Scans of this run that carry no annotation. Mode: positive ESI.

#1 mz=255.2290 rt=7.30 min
|m/z|abundance|
|---|---|
|237.2173|100|
|219.2108|50|
|157.1204|44|
|97.0643|43|
|95.0838|42|
|255.2316|38|
|153.1283|36|
|195.1794|35|
|149.1260|32|
|199.1682|27|
|85.0987|24|
|153.1632|23|
|137.1282|23|
|135.1197|23|
|86.1030|22|
|177.1647|21|
|190.0054|21|
|115.0811|20|

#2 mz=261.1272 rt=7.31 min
|m/z|abundance|
|---|---|
|261.1311|100|
|177.0828|11|
|97.0652|8|
|249.7759|6|

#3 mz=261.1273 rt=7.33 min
|m/z|abundance|
|---|---|
|261.1276|100|
|186.1044|4|

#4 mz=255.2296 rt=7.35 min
|m/z|abundance|
|---|---|
|219.2106|100|
|237.2197|95|
|255.2320|46|
|97.0998|42|
|163.1461|35|
|95.0839|34|
|125.0936|31|
|139.1095|30|
|135.1144|28|
|111.0836|27|
|101.0565|26|
|238.2307|25|
|153.1285|22|
|109.1063|19|
|167.1424|19|
|149.1319|18|
|181.1562|18|
|199.1663|17|

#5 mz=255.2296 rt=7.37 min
|m/z|abundance|
|---|---|
|237.2215|100|
|255.2266|64|
|219.2115|58|
|97.0637|42|
|95.0864|33|
|238.2297|33|
|149.1311|29|
|153.1296|28|
|171.1384|26|
|163.1461|26|
|181.1612|25|
|97.1031|23|
|121.1003|23|
|135.1150|23|
|139.1073|23|
|167.1440|22|
|111.0797|21|
|115.0731|21|

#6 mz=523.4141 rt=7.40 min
|m/z|abundance|
|---|---|
|523.4178|100|
|133.0858|68|
|89.0592|46|
|327.1968|31|
|177.1087|25|
|127.1438|19|
|521.1556|17|
|117.0916|16|
|441.3578|15|
|521.3691|15|
|285.2754|15|
|221.1372|14|
|521.3142|13|
|239.1531|13|
|113.1342|13|
|283.1678|12|
|427.2708|12|
|125.1343|12|

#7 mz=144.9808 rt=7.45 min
|m/z|abundance|
|---|---|
|121.9666|100|
|144.9793|65|
|131.9616|23|
|126.9553|17|
|123.9459|17|
|122.0206|15|
|83.0827|14|
|82.0086|11|
|103.9543|9|
|142.9881|9|
|119.9765|8|
|121.9991|6|

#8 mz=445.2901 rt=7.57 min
|m/z|abundance|
|---|---|
|445.2929|100|
|443.3337|35|
|379.2797|30|
|133.0913|25|
|390.6849|21|
|402.2881|19|
|223.0233|19|
|120.9814|15|
|442.7945|15|
|405.7885|15|
|97.0240|14|
|302.1911|14|
|400.1752|14|
|408.3423|14|
|379.3550|14|
|385.2119|14|
|310.2885|13|
|384.1919|13|

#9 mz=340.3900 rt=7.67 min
|m/z|abundance|
|---|---|
|340.3943|100|
|130.1552|4|
|210.9723|4|
|338.3476|3|
|107.0801|3|
|123.1165|3|
|310.2541|3|
|153.1240|3|
|167.1053|3|
|296.1160|3|
|107.0595|3|
|303.2928|3|
|157.0873|3|
|183.1730|3|
|212.1824|3|
|163.0842|2|
|164.1469|2|
|338.1014|2|

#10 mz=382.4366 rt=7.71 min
|m/z|abundance|
|---|---|
|382.4404|100|
|338.3390|8|
|214.2471|7|
|199.1766|4|
|339.3609|3|
|380.4144|3|
|213.2415|3|
|129.9870|3|
|331.2088|3|
|313.2107|3|
|360.2408|3|
|380.3765|3|
|161.1281|3|
|215.2592|3|
|348.2803|3|
|118.0917|3|
|353.2639|3|
|185.1308|3|

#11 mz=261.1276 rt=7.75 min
|m/z|abundance|
|---|---|
|261.1308|100|
|149.0871|13|
|109.1015|9|
|222.1843|8|
|233.0490|8|
|203.0320|7|
|235.9595|6|
|157.0971|6|
|189.9989|5|
|257.1585|4|
|217.9523|3|

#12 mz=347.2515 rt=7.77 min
|m/z|abundance|
|---|---|
|347.2549|100|
|95.0873|20|
|326.7010|18|
|143.1002|15|
|329.1951|14|
|306.2951|13|
|281.1453|10|
|333.3100|10|
|245.9599|9|
|305.1224|9|
|301.2169|8|
|185.1122|7|
|285.2011|7|

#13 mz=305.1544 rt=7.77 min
|m/z|abundance|
|---|---|
|305.1588|100|
|107.0863|11|
|277.0325|10|
|216.9959|7|
|271.2494|7|
|282.9134|5|

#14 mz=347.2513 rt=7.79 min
|m/z|abundance|
|---|---|
|347.2560|100|
|269.2569|8|
|289.1641|7|
|135.9169|7|
|317.2484|2|
|344.0377|2|
|344.7394|2|
|213.0764|2|
|249.0912|1|

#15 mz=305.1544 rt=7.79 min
|m/z|abundance|
|---|---|
|305.1579|100|
|209.1350|7|
|105.0734|6|
|303.2225|6|
|235.9081|5|
|212.2376|5|
|266.1082|4|
|287.0730|2|
|289.1472|2|
|263.8824|2|

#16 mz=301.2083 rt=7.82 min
|m/z|abundance|
|---|---|
|301.2113|100|
|258.2495|48|
|240.2383|31|
|259.2566|25|
|257.2415|19|
|117.0904|13|
|239.2330|13|
|89.0589|13|
|119.0845|12|
|79.0051|12|
|219.2118|11|
|241.2412|11|
|85.1050|11|
|237.2578|11|
|265.3065|10|
|150.1292|10|
|207.1879|10|
|239.8738|9|

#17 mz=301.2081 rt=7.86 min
|m/z|abundance|
|---|---|
|301.2110|100|
|241.2254|20|
|96.0872|19|
|128.9521|18|
|221.2347|17|
|283.2208|17|
|83.0845|16|
|288.9400|16|
|123.0810|15|
|149.1332|14|
|258.2495|13|
|254.2590|13|
|276.2589|13|
|259.2466|12|
|183.1538|12|
|220.0817|12|
|277.2538|11|
|257.2509|11|

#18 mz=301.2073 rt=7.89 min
|m/z|abundance|
|---|---|
|301.2105|100|
|187.1102|20|
|159.1392|19|
|261.1247|15|
|277.2605|14|
|258.2452|13|
|222.2305|12|
|223.2285|11|
|282.2738|11|
|240.2126|4|
|240.1109|3|

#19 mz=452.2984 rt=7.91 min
|m/z|abundance|
|---|---|
|452.3017|100|
|301.2129|9|
|185.1326|8|
|450.3255|7|
|383.3112|6|
|115.1088|6|
|300.2982|5|
|203.1709|5|
|214.1479|5|
|339.2986|5|
|81.0282|5|
|117.0903|5|
|113.1315|5|
|173.1559|4|
|243.0217|4|
|115.0768|4|
|189.1329|4|
|367.2592|4|

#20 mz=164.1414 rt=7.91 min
|m/z|abundance|
|---|---|
|164.1404|100|
|121.0602|15|
|135.1010|14|
|102.9662|14|

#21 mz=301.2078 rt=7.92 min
|m/z|abundance|
|---|---|
|271.1341|100|
|240.2257|97|
|258.2543|95|
|172.0656|93|
|241.2441|91|
|290.1695|91|
|82.9467|86|
|125.1186|67|
|123.0744|60|
|245.0737|32|
|246.8091|11|

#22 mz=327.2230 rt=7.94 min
|m/z|abundance|
|---|---|
|327.2265|100|
|192.1832|9|
|229.2272|9|
|196.1741|8|
|325.1480|8|
|149.1274|8|
|287.1464|8|
|141.1306|8|
|164.1517|8|
|267.2514|8|
|265.2477|7|
|129.0922|7|
|168.1408|7|
|227.2008|7|
|283.2643|7|
|117.0752|7|
|184.1653|7|
|199.2102|7|

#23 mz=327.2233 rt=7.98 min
|m/z|abundance|
|---|---|
|327.2278|100|
|199.1660|10|
|285.2788|9|
|143.1051|8|
|325.2964|8|
|238.1390|7|
|249.9057|7|
|286.2848|7|
|164.1498|7|
|284.2731|7|
|192.9214|7|
|283.2654|6|
|181.1507|6|
|150.1368|6|
|267.2644|6|
|299.2569|6|
|325.1924|6|
|268.2555|6|

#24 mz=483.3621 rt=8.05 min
|m/z|abundance|
|---|---|
|481.3614|100|
|483.3680|87|
|480.5510|24|
|481.5453|23|
|175.1434|18|
|250.1161|17|
|287.2077|17|
|97.1024|17|
|212.9978|17|
|157.0873|16|
|173.1536|16|
|481.2615|16|
|121.0998|16|
|125.0964|16|
|467.3672|16|
|227.1305|16|
|283.2649|16|
|247.1661|15|

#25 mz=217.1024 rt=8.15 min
|m/z|abundance|
|---|---|
|217.1033|100|
|201.1760|16|
|90.9751|13|
|80.9487|12|
|142.0567|12|

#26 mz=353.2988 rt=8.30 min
|m/z|abundance|
|---|---|
|353.3027|100|
|351.3447|8|
|351.1973|8|
|127.0990|7|
|111.0583|6|
|338.1527|6|
|336.3435|6|
|216.9313|5|
|318.2309|5|
|331.3000|5|
|167.1439|5|
|248.2499|4|
|226.9519|4|
|217.0456|4|
|240.2254|4|
|310.2506|4|
|159.1219|4|
|221.1848|4|

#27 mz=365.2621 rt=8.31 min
|m/z|abundance|
|---|---|
|365.2676|100|
|363.3186|18|
|363.2436|17|
|149.0206|13|
|226.9478|11|
|223.1159|9|
|362.2342|9|
|305.1466|9|
|247.1223|8|
|243.1028|8|
|346.2375|8|
|349.2994|8|
|363.2866|8|
|325.1523|8|
|245.0897|7|
|90.9680|7|
|139.0024|7|
|227.9474|7|

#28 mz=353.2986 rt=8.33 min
|m/z|abundance|
|---|---|
|353.3028|100|
|331.3049|10|
|332.2997|10|
|351.2097|9|
|149.1331|8|
|219.1377|8|
|301.2402|7|
|311.2251|7|
|117.0708|7|
|123.1140|7|
|134.1034|6|
|304.2009|5|
|131.0852|5|
|313.2859|5|
|226.9517|5|
|281.1078|5|
|334.1562|5|
|351.1831|5|

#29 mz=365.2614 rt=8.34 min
|m/z|abundance|
|---|---|
|365.2634|100|
|363.2396|54|
|226.9480|40|
|125.9636|39|
|90.9753|33|
|158.9617|31|
|327.2219|28|
|337.1863|27|
|225.0488|25|
|363.4167|24|
|300.2324|23|
|363.2933|22|
|296.9035|21|
|159.9611|21|
|254.1605|20|
|301.2126|19|
|149.0238|19|
|362.2529|19|

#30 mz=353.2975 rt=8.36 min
|m/z|abundance|
|---|---|
|353.3023|100|
|331.3018|24|
|90.9752|21|
|177.1619|20|
|216.9129|17|
|287.1931|17|
|244.9642|16|
|298.3212|16|
|351.2760|16|
|145.0993|16|
|287.1560|14|
|149.1257|13|
|80.9431|13|
|313.2821|13|
|351.3598|12|
|82.9411|12|
|227.9390|12|
|158.9682|11|

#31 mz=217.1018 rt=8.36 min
|m/z|abundance|
|---|---|
|217.1043|100|
|194.9464|15|
|181.1604|13|
|171.1162|12|
|80.9467|11|
|109.0992|9|

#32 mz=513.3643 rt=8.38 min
|m/z|abundance|
|---|---|
|214.1546|100|
|115.1104|92|
|513.3676|71|
|173.1539|50|
|297.2126|47|
|231.1935|45|
|511.3893|38|
|255.1479|30|
|123.0366|29|
|311.2197|28|
|243.1746|26|
|185.1345|24|
|503.3544|24|
|144.0821|22|
|511.3119|22|
|81.0274|21|
|243.9435|20|
|232.2038|20|

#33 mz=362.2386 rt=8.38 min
|m/z|abundance|
|---|---|
|362.2384|100|
|226.9493|26|
|229.2810|10|
|119.0819|9|
|158.9608|9|
|318.2438|8|
|90.9727|8|
|149.0163|8|
|268.0877|7|
|360.3344|7|
|294.9276|6|
|301.7236|4|

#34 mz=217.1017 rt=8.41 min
|m/z|abundance|
|---|---|
|217.1019|100|
|191.9539|14|
|188.1457|7|
|181.1550|5|
|215.1401|5|

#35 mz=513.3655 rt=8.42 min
|m/z|abundance|
|---|---|
|231.1967|100|
|185.1352|81|
|511.3898|81|
|115.1110|74|
|214.1522|73|
|117.0940|72|
|173.1533|68|
|510.5645|53|
|369.2586|49|
|215.1602|47|
|295.2403|43|
|261.1796|42|
|81.0292|41|
|272.1905|41|
|308.8985|40|
|115.1516|39|
|125.1008|39|
|202.7627|39|

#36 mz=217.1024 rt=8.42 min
|m/z|abundance|
|---|---|
|217.1051|100|
|196.0237|9|
|148.9365|7|
|80.9469|6|

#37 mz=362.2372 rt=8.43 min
|m/z|abundance|
|---|---|
|362.2423|100|
|226.9501|15|
|158.9605|9|
|243.1087|8|
|228.9684|6|
|167.9939|5|
|250.2165|5|
|307.1590|5|
|337.9254|5|
|360.3468|5|
|90.9735|5|
|357.1313|5|
|232.2658|3|
|159.1618|2|
|230.8182|1|

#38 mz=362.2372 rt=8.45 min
|m/z|abundance|
|---|---|
|362.2411|100|
|360.3274|11|
|226.9526|10|
|234.1167|7|
|320.2824|6|
|360.2335|5|
|90.9754|5|
|173.0199|5|
|346.1667|5|
|313.1244|5|
|323.2491|5|
|99.1152|4|
|149.0240|4|
|360.3619|3|
|360.2863|3|
|316.1888|2|
|358.0685|2|

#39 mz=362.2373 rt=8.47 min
|m/z|abundance|
|---|---|
|362.2399|100|
|226.9517|21|
|158.9614|9|
|90.9773|8|
|346.3144|7|
|155.8646|6|
|226.8199|6|
|229.0856|6|
|240.0152|5|
|199.1428|4|
|167.9859|4|
|344.2323|4|
|317.1659|4|
|360.3275|4|
|295.0136|3|
|360.2708|3|

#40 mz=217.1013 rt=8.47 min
|m/z|abundance|
|---|---|
|217.1044|100|
|80.9450|7|
|90.9779|7|

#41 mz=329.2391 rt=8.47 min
|m/z|abundance|
|---|---|
|329.2404|100|
|289.1513|30|
|114.0882|23|
|286.2848|19|
|308.1815|18|
|267.2742|17|
|97.0985|16|
|226.1460|16|
|177.0244|16|
|290.1486|15|
|307.1622|15|
|313.2790|15|
|261.1117|15|
|268.2766|15|
|233.0882|14|
|217.1155|14|
|282.2838|14|
|137.1350|9|

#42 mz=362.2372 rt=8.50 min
|m/z|abundance|
|---|---|
|362.2395|100|
|226.9499|15|
|158.9584|8|
|294.9352|6|
|125.0585|6|
|90.9830|6|
|360.3277|5|
|287.2612|5|
|227.9635|4|
|194.1916|4|
|203.0461|3|
|346.2109|3|
|341.2223|3|

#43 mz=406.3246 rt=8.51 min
|m/z|abundance|
|---|---|
|406.3282|100|
|360.3260|55|
|381.3627|18|
|109.1035|15|
|136.0070|14|
|95.0851|13|
|167.0405|13|
|337.1006|11|
|294.1767|11|
|179.1057|11|
|251.1899|11|
|201.1700|10|
|361.3368|10|
|141.9830|10|
|347.3002|10|
|266.1657|9|
|374.3257|9|
|329.4073|9|

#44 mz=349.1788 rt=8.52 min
|m/z|abundance|
|---|---|
|349.1818|100|
|275.2755|10|
|214.9624|8|
|167.0637|8|
|335.1793|8|
|321.3127|6|
|221.1931|5|
|347.0777|3|
|164.1363|3|

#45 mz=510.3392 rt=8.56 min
|m/z|abundance|
|---|---|
|510.3430|100|
|507.3591|10|
|508.3672|9|
|508.5779|8|
|272.1867|4|
|486.3264|4|
|499.3403|4|
|117.0901|3|
|122.1002|3|
|423.7921|3|
|474.7998|3|
|463.4071|3|
|179.1037|3|
|102.1215|3|
|163.1128|3|
|314.0507|3|
|373.7173|3|
|494.3694|3|

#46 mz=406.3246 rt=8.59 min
|m/z|abundance|
|---|---|
|406.3264|100|
|360.3223|30|
|341.2734|12|
|207.8727|9|
|253.0068|9|
|270.9798|9|
|90.9734|9|
|159.9711|9|
|234.0919|9|
|339.2652|8|
|404.2461|8|
|348.3171|6|
|361.3367|6|
|151.1083|5|
|339.1406|4|
|378.8172|2|

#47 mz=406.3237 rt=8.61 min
|m/z|abundance|
|---|---|
|360.3214|100|
|354.2865|45|
|365.3401|32|
|201.9504|31|
|337.0922|29|
|226.9433|28|
|346.2560|28|
|269.9528|27|
|90.9813|26|
|177.1652|26|
|339.0426|20|
|401.3314|17|
|404.2913|17|
|403.4873|9|

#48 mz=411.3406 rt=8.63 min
|m/z|abundance|
|---|---|
|411.3453|100|
|350.3493|11|
|338.3469|6|
|377.3203|6|
|290.2481|5|
|227.1954|5|
|239.2241|4|
|90.9718|4|
|238.2032|4|
|184.1279|4|
|368.3677|4|
|144.0732|4|
|149.1360|4|
|161.1292|4|
|374.7699|3|
|395.2586|3|
|376.3210|3|
|349.3252|3|

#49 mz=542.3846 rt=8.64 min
|m/z|abundance|
|---|---|
|214.1555|100|
|115.1108|81|
|185.1317|50|
|81.0274|46|
|231.2058|46|
|371.2537|44|
|173.1603|42|
|175.1323|41|
|430.2985|36|
|387.2749|35|
|233.0828|35|
|117.0906|29|
|475.3426|29|
|510.3590|29|
|489.4318|28|
|406.3831|27|
|409.2247|27|
|404.9224|26|

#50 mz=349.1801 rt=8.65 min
|m/z|abundance|
|---|---|
|349.1844|100|
|320.1298|11|
|197.1766|8|
|278.2529|8|
|304.2435|8|

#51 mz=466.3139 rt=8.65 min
|m/z|abundance|
|---|---|
|466.3167|100|
|463.3431|29|
|464.3549|19|
|200.9497|15|
|133.0963|13|
|457.3663|13|
|138.0857|12|
|214.2459|12|
|250.2484|12|
|399.2014|12|
|464.5191|11|
|284.3313|11|
|157.1024|11|
|429.2852|11|
|461.6582|10|
|195.0361|10|
|340.8740|10|
|177.1123|10|

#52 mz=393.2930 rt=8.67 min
|m/z|abundance|
|---|---|
|393.2969|100|
|149.0232|40|
|167.0344|16|
|150.0254|8|
|226.9521|5|
|168.0323|5|
|279.1524|4|
|261.1635|3|
|90.9784|3|
|151.0234|3|
|121.0246|3|
|281.1779|3|
|282.1762|3|
|391.2863|3|
|148.9924|3|
|150.0681|3|
|113.1307|2|
|227.1620|2|

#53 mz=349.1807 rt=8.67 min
|m/z|abundance|
|---|---|
|349.1821|100|
|123.1177|13|
|347.2851|13|
|151.8189|11|
|287.1602|10|
|334.1421|8|
|286.2738|8|
|308.2797|8|
|306.2981|7|

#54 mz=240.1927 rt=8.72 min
|m/z|abundance|
|---|---|
|152.1084|100|
|182.1586|88|
|181.1585|66|
|133.0846|47|
|163.0674|40|
|184.1412|40|
|153.1584|39|
|199.1234|38|
|222.1803|37|

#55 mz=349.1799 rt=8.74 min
|m/z|abundance|
|---|---|
|349.1837|100|
|80.9490|7|
|226.2159|5|
|304.2719|5|
|128.1042|5|
|321.3158|5|
|333.2017|5|
|302.2443|5|
|282.1379|4|
|151.1507|4|
|164.1448|4|
|347.3130|4|
|282.9408|3|
|334.3143|3|
|320.2657|1|

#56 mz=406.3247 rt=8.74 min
|m/z|abundance|
|---|---|
|406.3267|100|
|360.3128|53|
|149.0294|21|
|404.2482|19|
|361.3264|18|
|404.3443|18|
|365.2991|16|
|282.2783|15|
|210.1815|15|
|362.3191|14|
|134.9998|13|
|200.9531|13|
|363.0886|13|
|337.1515|12|
|339.0544|11|
|194.1508|10|
|315.1150|10|
|201.9452|9|

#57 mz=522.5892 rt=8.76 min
|m/z|abundance|
|---|---|
|298.3486|100|
|270.3149|69|
|520.5827|37|
|90.9772|31|
|458.3078|28|
|337.1876|27|
|453.3532|27|
|302.8568|26|
|463.3535|26|
|158.9590|26|
|97.0635|25|
|205.8041|25|
|312.3650|25|
|271.3152|24|
|327.2484|24|
|246.0069|23|
|498.9355|23|
|519.4041|23|

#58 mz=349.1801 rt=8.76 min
|m/z|abundance|
|---|---|
|349.1848|100|
|304.2611|12|
|153.1242|7|
|321.3241|6|
|306.2710|5|
|347.2904|5|
|331.2026|5|
|165.1508|4|
|347.2088|4|
|306.8704|3|
|347.3720|3|
|333.2958|2|

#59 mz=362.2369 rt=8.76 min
|m/z|abundance|
|---|---|
|360.3251|100|
|226.9523|41|
|90.9761|15|
|158.9624|12|
|270.0316|11|
|77.9632|8|
|148.9491|8|
|289.1914|8|
|356.2339|6|
|240.0561|6|
|232.0602|5|
|158.8561|4|

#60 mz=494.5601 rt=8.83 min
|m/z|abundance|
|---|---|
|494.5646|100|
|270.3142|11|
|271.3091|5|
|298.3436|5|
|242.2863|5|
|491.3631|3|
|463.3740|3|
|492.3078|3|
|361.3299|2|
|298.2946|2|
|369.0200|2|
|158.9586|2|
|226.9557|2|
|214.1349|2|
|427.2911|2|
|269.3022|2|
|141.1639|2|
|240.2654|2|

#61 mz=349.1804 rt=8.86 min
|m/z|abundance|
|---|---|
|349.1835|100|
|98.1053|8|
|125.1320|7|
|111.1169|6|
|157.0947|5|
|184.1655|5|
|210.1837|5|
|277.2375|4|
|303.3099|4|
|334.2149|4|
|255.1595|3|
|172.9754|2|

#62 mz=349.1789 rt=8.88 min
|m/z|abundance|
|---|---|
|349.1827|100|
|321.3077|7|
|347.1786|6|
|95.0853|6|
|193.1560|5|
|191.8361|5|
|347.1526|5|
|279.2761|4|
|184.1791|4|
|142.1208|4|
|307.2744|4|
|347.0154|3|
|290.2851|3|
|345.9522|3|
|344.8684|2|
|333.3207|2|
|347.2194|2|

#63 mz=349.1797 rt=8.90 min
|m/z|abundance|
|---|---|
|349.1848|100|
|123.1188|10|
|307.3234|8|
|210.1839|8|
|307.2536|8|
|321.1525|8|
|322.3520|7|
|90.9775|7|
|111.1170|7|
|163.1464|6|
|323.1243|6|
|137.1330|6|
|334.3099|4|
|275.7288|4|
|321.3094|4|
|328.2857|4|
|304.2677|2|
|131.1198|2|

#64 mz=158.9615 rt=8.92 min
|m/z|abundance|
|---|---|
|90.9757|100|

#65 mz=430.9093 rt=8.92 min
|m/z|abundance|
|---|---|
|226.9512|100|
|362.9218|32|
|429.3064|30|
|158.9630|29|
|429.3693|19|
|90.9771|18|
|294.9309|17|
|383.3719|16|
|311.3032|16|
|183.1731|15|
|356.2035|15|
|393.2864|15|
|229.2067|14|
|363.2509|14|
|363.9302|14|
|428.3165|14|
|227.9429|13|
|391.2131|13|

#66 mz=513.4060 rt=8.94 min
|m/z|abundance|
|---|---|
|513.4102|100|
|142.9363|16|
|511.2710|4|
|97.1027|4|
|511.8285|4|
|107.9696|4|
|226.9536|4|
|177.1255|3|
|235.1384|3|
|510.3537|3|
|511.8925|3|
|123.1188|3|
|511.3856|3|
|494.2252|3|
|511.0779|3|
|447.9155|3|
|150.1245|3|
|496.4621|3|

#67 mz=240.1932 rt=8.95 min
|m/z|abundance|
|---|---|
|240.1948|100|
|95.0892|30|
|84.9381|21|
|90.9756|21|
|174.8470|17|
|127.0946|16|
|152.1002|15|
|158.9639|15|
|111.0814|13|
|181.1532|12|

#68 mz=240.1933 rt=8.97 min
|m/z|abundance|
|---|---|
|240.1972|100|
|181.1618|44|
|164.1547|28|
|125.0989|25|
|90.9737|20|
|81.0653|17|
|158.9689|17|
|156.8755|5|

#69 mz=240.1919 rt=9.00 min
|m/z|abundance|
|---|---|
|240.1953|100|
|181.1596|20|
|125.0920|12|
|90.9717|10|
|111.1149|10|
|97.1046|10|

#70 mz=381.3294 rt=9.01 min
|m/z|abundance|
|---|---|
|381.3320|100|
|338.3405|18|
|243.9315|9|
|226.9554|9|
|112.8990|8|
|379.3148|7|
|101.0627|7|
|107.9654|7|
|310.3032|7|
|283.9084|6|
|361.1600|6|
|331.2493|6|
|314.0411|5|
|379.2756|5|
|378.6789|3|

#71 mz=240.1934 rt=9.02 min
|m/z|abundance|
|---|---|
|240.1948|100|
|90.9756|22|
|125.0943|17|
|137.1284|14|
|89.0589|13|
|97.1026|12|
|163.1411|10|
|142.1233|8|
|128.1129|6|
|128.1422|4|

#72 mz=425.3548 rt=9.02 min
|m/z|abundance|
|---|---|
|425.3575|100|
|322.3269|11|
|331.8799|11|
|123.1254|11|
|173.0855|11|
|385.2290|11|
|184.8929|10|
|242.8484|10|
|97.1046|10|
|423.4576|9|
|362.3410|9|
|328.1018|9|
|357.1243|9|
|171.1117|8|
|378.3149|8|
|158.9562|7|
|421.7514|7|
|277.2411|7|

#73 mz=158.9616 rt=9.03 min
|m/z|abundance|
|---|---|
|90.9763|100|
|126.9643|16|
|158.9630|15|
|91.9806|14|
|103.9582|13|

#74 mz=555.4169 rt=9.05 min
|m/z|abundance|
|---|---|
|555.4200|100|
|553.3841|59|
|226.9501|49|
|553.8885|28|
|552.5308|23|
|274.1677|22|
|199.1628|21|
|136.1076|19|
|531.6945|19|
|485.3407|17|
|142.9355|17|
|218.0024|17|
|494.5609|17|
|227.9518|16|
|383.3206|16|
|552.6000|16|
|420.8909|15|
|423.1666|15|

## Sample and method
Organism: Homo sapiens
Mass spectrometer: maXis
Study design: Molecular traces left on hands and phones were sampled from volunteers, repeated 4 months after a first collection. The study asks how stable personal skin and lifestyle chemistry is on hands and phones over time.
Extract: ethanol-water (1:1)
Time: 4 months after first collection (Time2)
Method: maXis Impact, ESI positive
Material: hand skin swab
Title: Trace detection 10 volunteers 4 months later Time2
